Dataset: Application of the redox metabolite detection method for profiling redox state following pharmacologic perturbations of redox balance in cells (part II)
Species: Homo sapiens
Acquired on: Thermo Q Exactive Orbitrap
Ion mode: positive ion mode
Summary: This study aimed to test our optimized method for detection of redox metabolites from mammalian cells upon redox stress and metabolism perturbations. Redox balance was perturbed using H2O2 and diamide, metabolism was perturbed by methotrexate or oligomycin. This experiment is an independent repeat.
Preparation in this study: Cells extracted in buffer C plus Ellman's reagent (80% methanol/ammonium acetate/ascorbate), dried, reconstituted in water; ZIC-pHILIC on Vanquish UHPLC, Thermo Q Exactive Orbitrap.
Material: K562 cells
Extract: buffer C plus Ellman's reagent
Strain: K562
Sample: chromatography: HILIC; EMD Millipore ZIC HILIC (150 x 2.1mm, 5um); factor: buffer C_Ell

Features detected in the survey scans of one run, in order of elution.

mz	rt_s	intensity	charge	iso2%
346.124	509	2.3e5	-	-
433.330	509	2.3e5	-	-
294.117	509	2.1e5	-	-
313.175	509	1.9e5	-	-
384.950	509	1.9e5	-	-
397.978	509	1.7e5	-	-
308.121	509	1.3e5	-	-
220.133	509	1.1e5	-	-
366.058	509	1.1e5	-	-
83.049	509	1.1e5	-	-
382.000	509	1.1e5	-	-
226.107	509	9.7e4	-	-
146.045	511	1.1e6	-	-
191.102	511	8.4e5	-	-
156.029	511	7.9e5	-	-
209.077	511	7.3e5	-	-
144.029	511	7.0e5	-	-
337.160	511	6.6e5	-	-
194.084	511	6.5e5	-	-
393.050	511	5.8e5	-	-
219.097	511	5.5e5	-	-
563.110	511	5.2e5	-	-
230.113	511	5.0e5	-	-
513.125	511	4.4e5	-	-
111.008	511	4.3e5	-	-
299.134	511	4.3e5	-	-
223.081	511	4.2e5	-	-
212.084	511	3.6e5	-	-
167.034	511	3.0e5	-	-
302.070	511	3.0e5	-	-
226.180	511	2.8e5	-	-
395.046	511	2.4e5	-	-
177.095	511	2.3e5	-	-
721.052	511	2.2e5	-	-
228.195	511	2.2e5	-	-
81.033	511	2.2e5	-	-
202.034	511	2.1e5	-	-
187.060	511	2.1e5	-	-
128.070	511	1.8e5	-	-
169.049	511	1.6e5	-	-
244.190	511	1.5e5	-	-
119.034	511	1.4e5	-	-
298.096	511	1.4e5	-	-
173.056	511	1.3e5	-	-
391.283	511	1.1e5	-	-
448.050	513	1.0e6	-	-
177.043	513	1.0e6	-	-
230.095	513	9.9e5	-	-
499.056	513	9.3e5	-	-
109.028	513	9.0e5	-	-
719.056	513	8.1e5	-	-
501.053	513	7.9e5	-	-
179.040	513	7.9e5	-	-
283.049	513	7.2e5	-	-
287.043	513	7.1e5	-	-
497.059	513	6.7e5	-	-
178.071	513	6.1e5	-	-
148.060	513	5.9e5	-	-
391.052	513	5.6e5	-	-
257.066	513	5.3e5	-	-
264.053	513	5.2e5	-	-
386.146	513	4.9e5	-	-
360.139	513	4.8e5	-	-
442.059	513	4.4e5	-	-
707.074	513	4.4e5	-	-
317.181	513	4.0e5	-	-
450.047	513	3.8e5	-	-
503.050	513	3.6e5	-	-
99.044	513	3.3e5	-	-
761.586	513	3.2e5	-	-
233.026	513	3.1e5	-	-
389.055	513	2.9e5	-	-
203.041	513	2.6e5	-	-
191.066	513	2.6e5	-	-
181.037	513	2.6e5	-	-
157.013	513	2.4e5	-	-
213.094	513	2.1e5	-	-
289.040	513	2.1e5	-	-
344.041	513	1.8e5	-	-
166.086	513	1.4e5	-	-
222.097	513	1.2e5	-	-
292.102	515	9.9e5	-	-
142.047	515	6.6e5	-	-
390.104	515	4.2e5	-	-
416.225	515	3.0e5	-	-
282.063	515	3.0e5	-	-
304.045	515	2.9e5	-	-
420.318	515	2.8e5	-	-
458.235	515	2.0e5	-	-
253.079	515	1.7e5	-	-
248.016	515	1.5e5	-	-
113.107	515	1.2e5	-	-
230.027	518	1.0e6	-	-
221.063	518	4.9e5	-	-
84.044	518	4.5e5	-	-
430.229	518	4.2e5	-	-
89.107	518	3.8e5	-	-
193.095	518	3.1e5	-	-
373.207	518	3.0e5	-	-
786.598	518	2.7e5	1	-
407.075	518	2.4e5	-	-
86.096	518	2.3e5	-	-
251.123	520	1.1e6	-	-
147.168	520	9.5e5	-	-
446.159	520	9.4e5	-	-
178.058	520	8.3e5	-	-
138.066	520	6.7e5	-	-
296.065	522	9.4e5	-	-
125.000	522	7.6e5	-	-
336.086	522	7.2e5	-	-
612.169	526	1.0e6	-	-
290.134	526	9.0e5	-	-
131.870	526	8.4e5	-	-
264.143	526	6.8e5	-	-
261.117	526	4.8e5	-	-
87.079	528	1.1e6	-	-
87.055	530	8.6e5	-	-
132.088	530	8.2e5	-	-
94.062	533	6.4e5	-	-
361.164	533	4.0e5	-	-
405.209	533	1.9e5	-	-
83.060	535	8.4e5	-	-
75.100	535	2.4e5	-	-
309.128	537	1.1e6	-	-
131.870	537	3.8e5	-	-
74.060	537	2.5e5	-	-
157.074	539	9.8e5	-	-
145.049	539	8.1e5	-	-
234.077	539	7.9e5	-	-
118.079	539	7.3e5	-	-
244.165	539	7.0e5	-	-
112.112	539	6.5e5	-	-
143.995	539	6.5e5	-	-
162.076	539	6.3e5	-	-
319.039	539	5.9e5	-	-
202.180	539	5.8e5	-	-
230.027	539	5.7e5	-	-
214.032	539	5.5e5	-	-
371.042	539	5.3e5	-	-
263.073	539	4.0e5	-	-
199.100	539	2.7e5	-	-
356.278	539	2.6e5	-	-
502.136	541	9.5e5	-	-
174.040	541	9.4e5	-	-
517.120	541	8.5e5	-	-
951.041	541	6.9e5	-	-
158.165	541	5.8e5	-	-
377.202	541	5.5e5	-	-
171.055	541	5.1e5	-	-
248.034	541	5.0e5	-	-
152.047	541	4.7e5	-	-
237.108	541	4.6e5	-	-
760.581	541	4.5e5	-	-
163.060	541	4.1e5	-	-
626.238	541	3.2e5	-	-
524.118	541	3.1e5	-	-
284.079	541	1.8e5	-	-
116.070	543	6.2e5	-	-
272.171	543	5.4e5	-	-
127.039	543	4.8e5	-	-
214.091	543	4.4e5	-	-
147.095	543	3.9e5	-	-
338.341	543	3.7e5	-	-
470.260	543	2.8e5	-	-
102.128	543	2.4e5	-	-
190.034	543	2.1e5	-	-
88.076	543	2.1e5	-	-
279.101	543	2.0e5	-	-
235.634	546	8.6e5	2	-
85.028	546	6.3e5	-	-
136.062	548	9.5e5	-	-
73.789	548	8.3e5	-	-
213.098	548	8.0e5	-	-
428.036	548	6.6e5	-	-
950.931	548	6.4e5	-	-
524.057	548	5.2e5	-	-
177.123	548	4.7e5	-	-
358.164	548	4.4e5	-	-
152.031	548	4.3e5	-	-
277.199	548	3.7e5	-	-
112.039	548	3.5e5	-	-
195.123	548	3.0e5	-	-
536.164	548	2.5e5	-	-
147.123	550	8.8e5	-	-
147.028	550	8.2e5	-	-
130.089	550	6.7e5	-	-
130.043	550	6.3e5	-	-
147.065	550	5.5e5	-	-
92.016	550	5.3e5	-	-
151.048	550	5.0e5	-	-
420.331	550	5.0e5	-	-
199.180	550	4.1e5	-	-
331.002	550	3.2e5	-	-
112.023	550	2.8e5	-	-
190.118	552	7.7e5	-	-
293.145	552	6.9e5	-	-
789.128	552	6.9e5	-	-
147.321	552	3.1e5	-	-
85.052	552	3.0e5	-	-
146.834	552	3.0e5	-	-
